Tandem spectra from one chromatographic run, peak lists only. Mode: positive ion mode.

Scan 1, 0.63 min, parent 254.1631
254.161:100 195.115:48 194.130:12 217.205:10 113.090:10 166.127:9 225.062:7 137.003:7 226.022:6 196.114:6 190.950:5

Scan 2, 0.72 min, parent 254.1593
195.112:100 254.160:93 194.128:36 154.076:11 125.024:10 191.008:10 237.129:9 155.072:9 196.121:9 167.118:8 216.931:8 201.010:7 198.930:7 227.012:7 153.068:6 180.110:6 242.909:6 235.960:6

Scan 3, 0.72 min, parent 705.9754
644.017:100 705.976:62 602.021:24 645.015:21 582.020:10 639.976:10 422.437:9 583.027:9 643.960:9 416.050:9 622.026:8 657.991:8 637.982:7 291.917:7 423.156:7 446.838:7 603.044:7 308.130:7 393.972:6 620.434:6 498.005:6 697.997:6 575.902:5 86.910:5 476.966:5 635.003:5 287.943:5 532.047:5

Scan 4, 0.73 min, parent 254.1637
254.163:100 195.113:53 167.118:23 180.920:9 125.060:8 221.061:8 194.127:7 98.064:7 208.905:7 226.914:7 236.952:7 235.882:6 154.062:5 197.135:5 231.943:5 197.115:4 248.893:4

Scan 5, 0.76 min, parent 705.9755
644.005:100 705.980:96 602.020:24 88.116:8 515.951:8 685.968:8 149.946:7 309.959:7 390.028:7 646.000:7 205.090:6 622.045:6 227.958:6 577.463:6 270.945:6 643.925:6 251.957:6 489.808:5 703.884:5 84.959:5 490.033:5 686.963:5 548.424:5 582.022:5 658.898:5 310.900:5 522.995:5 617.860:5

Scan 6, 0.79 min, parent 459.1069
112.051:100 230.061:56 231.062:22 240.089:13 457.180:12 406.896:12 357.065:11 268.854:10 305.836:10 398.933:9 450.838:9 423.254:9 430.959:9 220.093:7 232.055:6 306.901:6 373.863:6 391.972:6

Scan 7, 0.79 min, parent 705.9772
644.012:100 705.979:68 645.015:28 622.031:21 602.055:14 84.959:13 353.036:11 301.841:10 496.996:10 84.083:9 290.006:9 538.042:9 582.012:9 639.981:9 204.083:9 562.023:9 221.977:8 362.888:8 602.021:8 252.034:8 289.948:8 352.891:7 481.114:7 437.140:7 510.970:7 521.700:7 396.811:6 532.188:6

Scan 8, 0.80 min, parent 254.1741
195.113:100 194.133:16 167.119:13 135.118:9 136.907:9 224.935:9 151.139:9 196.095:8 234.952:8 196.118:8 125.069:7 119.083:7 190.886:7 140.983:5 213.926:5

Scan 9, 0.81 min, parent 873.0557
252.044:100 134.032:20 253.046:12 450.784:12 622.029:10 550.202:8 654.786:8 485.507:8 628.773:8 215.002:8 713.975:7 399.081:7 775.863:7 722.863:7 792.237:6 690.921:6 735.009:6 254.041:5 643.995:5 592.650:5 675.734:5 677.944:5 706.988:5 425.982:5 525.738:5 571.412:4 192.945:4 597.027:4

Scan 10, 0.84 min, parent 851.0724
230.060:100 112.052:94 231.055:20 644.021:10 232.056:9 787.850:8 843.672:7 233.112:7 584.045:7 599.963:7 676.885:6 762.992:6 789.773:6 285.925:6 540.009:5 719.801:5 632.720:5 622.028:4

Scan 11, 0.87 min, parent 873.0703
252.042:100 254.039:24 134.034:21 778.664:12 253.047:10 813.104:10 509.290:10 514.946:9 210.262:8 204.052:7 483.154:7 640.432:7 254.993:6 773.364:6 528.958:6 162.048:5 657.108:5 791.293:5 255.058:5 773.431:5 210.903:5 675.966:5 728.084:5 733.950:5 306.993:4 693.091:4

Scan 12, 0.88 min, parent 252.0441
252.042:100 195.113:100 134.033:61 167.118:32 194.131:21 179.950:17 156.093:15 250.133:13 180.924:12 232.052:11 228.053:11 241.908:11 134.995:11 135.037:10 188.970:9 90.977:8 196.114:7 205.017:7

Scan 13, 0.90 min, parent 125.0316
84.959:100 102.973:16 120.982:15 115.006:9 102.949:7

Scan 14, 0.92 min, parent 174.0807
174.080:100 125.967:80 136.940:63 156.018:54 134.941:48 126.976:41 132.889:37

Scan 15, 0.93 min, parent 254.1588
254.160:100 195.113:56 167.118:9 125.073:8 194.129:8 196.112:7 183.908:6 168.120:4 224.016:3 181.057:3 213.921:3 195.916:2 212.957:2 167.098:2 236.948:2 168.927:2 194.096:2 126.076:2 234.948:2 237.135:2 135.035:2 152.039:2 246.981:2

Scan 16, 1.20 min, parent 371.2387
254.159:100 118.087:54 195.108:16 371.239:13 358.017:11 200.252:10 274.955:9 221.002:9 255.165:8 342.228:8 360.969:7 167.117:7 232.928:7 182.002:7 369.359:7 254.121:7 177.015:6 295.043:6 298.989:6 311.192:6 259.227:5 268.910:5 340.379:5 355.957:5 337.238:5

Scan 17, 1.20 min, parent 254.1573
195.113:100 194.129:14 196.116:12 125.073:12 167.118:10 237.132:7 126.077:3 202.042:3

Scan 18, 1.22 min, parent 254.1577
254.161:100 195.113:70 167.118:14 125.071:7 194.130:6 196.115:6 237.135:6

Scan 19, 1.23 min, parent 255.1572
195.113:100 196.116:18 167.119:10 237.134:6 168.120:4

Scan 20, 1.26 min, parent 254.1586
254.161:100 195.112:99 167.119:16 196.117:10 125.072:8 237.134:5 194.127:4 234.959:4

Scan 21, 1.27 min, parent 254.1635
254.161:100 195.113:71 167.118:8 196.114:7 125.067:5

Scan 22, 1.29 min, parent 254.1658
254.162:100 195.113:55 196.115:9 167.116:7 194.127:6 125.071:6 237.135:2 212.150:2

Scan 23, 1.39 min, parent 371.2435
254.161:100 371.242:33 118.087:32 195.115:17 348.690:12 319.893:8 175.147:7 349.000:7 339.008:7 285.080:6 307.217:6 348.021:6 195.875:6 240.997:6 327.850:6 277.280:5 243.188:5 123.985:5 323.821:5 359.242:5 301.744:4 257.177:4

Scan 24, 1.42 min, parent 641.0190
602.033:100 160.100:86 232.026:81 619.975:78 375.952:69 311.944:67 372.973:67 496.079:67 581.998:67 128.031:64 221.918:64 510.808:61 604.023:61 473.773:58 559.070:58 500.007:50 437.922:47 395.960:44 411.987:44 422.046:44

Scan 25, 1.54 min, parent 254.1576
254.161:100 195.113:70 167.118:9 196.116:7 125.071:5 194.129:3

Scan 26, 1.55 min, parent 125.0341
84.959:100 102.966:12 95.025:9 78.985:8 107.025:7 106.991:5

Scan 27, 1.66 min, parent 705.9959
644.012:100 645.011:23 527.208:12 611.389:11 550.716:11 657.996:11 584.819:11 86.910:10 639.095:10 485.056:10 646.891:9 531.802:9 504.329:8 612.444:8 84.958:8 86.095:8 319.204:8 522.906:8 618.099:8 637.945:7 378.086:7 448.857:7 602.023:7 498.861:7 582.012:7 644.478:7 646.034:7 391.264:6

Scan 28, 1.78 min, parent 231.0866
231.086:100 163.032:7 172.003:5 206.956:5 208.038:5 85.031:4 222.940:4 84.082:4 203.019:3 191.974:3 173.076:3 202.888:3

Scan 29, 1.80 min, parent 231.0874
231.084:100 85.030:12 221.031:8 191.031:5 212.093:5 227.957:5 173.076:4

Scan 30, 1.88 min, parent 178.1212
178.121:100 119.050:67 148.999:9 161.061:6 84.957:6

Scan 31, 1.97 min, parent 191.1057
163.026:100 147.080:94 175.070:89 150.066:74 133.057:63 123.966:49 182.958:46

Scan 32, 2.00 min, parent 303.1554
303.159:100 191.104:17 163.027:10 256.886:9 235.042:8 242.096:8 298.880:8 219.027:7 211.060:7 240.979:7 127.050:6 198.075:5 235.088:5 255.138:5

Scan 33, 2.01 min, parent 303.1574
303.157:100 263.900:11 163.153:9 191.102:8 278.966:8 144.110:8 176.086:7 215.115:7 208.039:7 152.035:6 102.052:5 143.067:5 189.083:5 284.066:5 252.188:5 162.936:5 191.170:5 236.983:5 157.052:4 198.967:4 214.093:4 286.926:4 212.892:4 272.860:4 241.132:4 281.043:4 215.084:4 212.089:3

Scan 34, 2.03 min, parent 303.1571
303.157:100 191.104:14 267.143:10 255.134:7 283.211:6 176.985:6 220.098:5 286.133:5 105.040:5 192.110:5 197.898:4 226.091:4 179.952:4 175.072:3 174.079:3 225.094:3 301.172:3 235.000:3 252.115:3 242.889:3 261.047:3

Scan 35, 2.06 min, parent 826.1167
622.026:100 205.100:44 623.027:20 188.071:11 624.031:7 206.099:6 659.488:5 146.059:4 393.972:4 721.974:4 231.060:4 371.970:4 410.893:4 290.008:3 200.071:3 330.945:3 475.999:3 406.873:3 480.393:3 503.991:3

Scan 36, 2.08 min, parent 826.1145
622.030:100 205.098:26 188.069:23 623.042:22 540.005:13 558.024:6 146.058:6 206.101:5 393.973:3

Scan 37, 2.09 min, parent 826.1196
622.028:100 205.097:35 188.073:14 623.032:14 206.100:6 540.007:5 476.001:4 189.073:4 146.061:3 477.991:3

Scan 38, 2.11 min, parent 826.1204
622.031:100 205.097:27 188.071:22 623.028:10 540.008:7 206.098:5 477.989:4

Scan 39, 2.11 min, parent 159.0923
159.090:100 132.083:38 106.996:10 115.057:9 117.060:8 128.953:7 153.000:7 125.967:5 90.946:5 142.062:4 141.094:4 147.956:4 136.027:4 146.955:4 129.066:3 125.002:3

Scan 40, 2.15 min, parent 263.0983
152.056:100 153.044:10 135.029:10 151.072:7 93.034:6 261.129:6 211.933:5 236.066:5 150.992:4 162.082:4 231.129:4 103.054:4 136.931:4 125.024:3 146.977:3 83.052:3 152.140:3

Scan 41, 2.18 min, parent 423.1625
423.165:100 151.072:52 247.131:29 152.075:10 134.047:5 327.102:4 248.156:4 248.127:3 329.006:3 151.046:3 247.983:3 395.104:2 398.995:2 361.091:2 79.052:2 85.031:2 421.097:2 341.204:2 314.223:2 339.184:2 382.071:2 385.925:2 84.047:2 341.048:2 396.151:2 410.972:2

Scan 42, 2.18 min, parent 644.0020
644.011:100 641.013:11 151.070:9 311.952:8 294.025:8 603.012:7 456.876:7 246.929:6 549.888:6 207.953:6 351.958:6 581.908:6 338.083:6 521.237:6 637.971:6 205.034:6 446.109:6 329.962:5 379.151:5 641.518:5 130.067:5 186.075:5 274.098:5 365.111:5 619.966:5 382.062:4 138.061:4 395.973:4

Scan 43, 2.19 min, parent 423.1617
151.073:100 423.161:95 247.132:40 134.046:8 248.131:6 368.839:5 188.000:4 309.149:4 337.996:4 177.019:4 377.420:4 406.155:3 327.115:3 309.094:3

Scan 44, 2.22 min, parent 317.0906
126.013:100 317.094:87 231.051:31 144.023:29 213.046:23 198.028:12 127.014:11 223.108:11 229.045:11 284.997:11 145.026:10 269.024:10 173.099:10 123.079:9 314.986:9 313.875:8 174.063:8 292.970:8 302.103:8 299.087:7 315.215:7 141.032:7 217.129:7 259.002:7 268.033:7 315.073:7 142.005:7 242.105:7

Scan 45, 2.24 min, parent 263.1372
261.132:100 263.138:24 208.122:8 248.878:8 92.068:6 238.000:6 201.028:6 212.914:5 222.924:5 216.006:4 245.093:4

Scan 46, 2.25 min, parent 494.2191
189.127:100 494.220:40 190.134:24 458.205:17 131.086:16 380.177:16 286.095:14 183.121:14 213.124:12 340.133:12 299.123:11 353.966:11 447.077:11 231.139:9 83.084:9 159.034:9 201.122:9 228.974:9 403.861:9 185.086:8 292.902:8 352.135:8 163.108:8 225.082:8 364.129:8 440.180:8 189.088:8 295.203:8

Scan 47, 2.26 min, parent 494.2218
189.127:100 494.221:84 382.144:18 288.132:15 380.170:15 131.085:14 91.039:12 152.063:11 181.127:11 440.184:10 267.157:10 285.155:10 213.123:10 221.102:10 249.149:10 155.090:10 370.019:10 415.019:10 166.059:9 171.115:9 207.104:9 248.146:9 464.132:9 410.186:8 133.098:8 231.133:8 399.179:8 168.092:8

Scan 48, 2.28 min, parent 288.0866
262.826:100 272.880:62 187.110:60 189.167:58 270.073:58 110.061:56 144.000:54 221.072:52 225.024:52 169.099:46 217.020:46 182.074:44 269.209:35 270.710:33

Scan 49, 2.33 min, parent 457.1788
142.123:100 393.175:40 457.175:23 122.097:14 437.154:13 124.111:11 321.215:10 395.180:10 288.936:10 227.179:9 261.140:8 355.212:8 323.108:8 455.184:8 143.003:8 265.150:7 230.107:7 244.223:7 326.060:7 347.243:7 392.806:7 336.034:6 181.012:6 187.905:6 307.174:6 275.789:6 313.172:6 382.122:6

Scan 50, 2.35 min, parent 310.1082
189.088:100 310.110:99 161.058:21 190.094:12 202.070:11 286.009:11 175.901:10 188.067:10 252.139:10 233.274:9 286.112:9 179.050:9 293.135:9 128.899:8 116.069:7 120.060:7 151.049:7 285.175:7 192.860:7 268.146:6 271.149:6 283.065:6 289.097:6 151.076:6 291.073:6 258.959:6 280.903:6 259.151:5

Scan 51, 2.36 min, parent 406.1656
189.090:100 406.165:46 310.109:18 285.148:15 190.093:11 151.073:8 136.074:7 289.175:6 398.217:6 180.098:6 80.052:5 361.944:5 123.114:5 134.048:5 244.988:5 298.104:5 229.108:4 207.215:4 267.940:4 284.013:4 227.199:4 310.067:4 125.063:4 339.215:4 185.094:4 205.198:3 292.061:3 326.867:3

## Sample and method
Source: Homo sapiens
Acquired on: maXis impact HD
Extract: 90% ethanol-water
Material: stool (fecal swab)
Method: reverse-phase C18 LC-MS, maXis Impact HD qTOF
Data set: American Gut Phase 1 - Metabolomics
Accession: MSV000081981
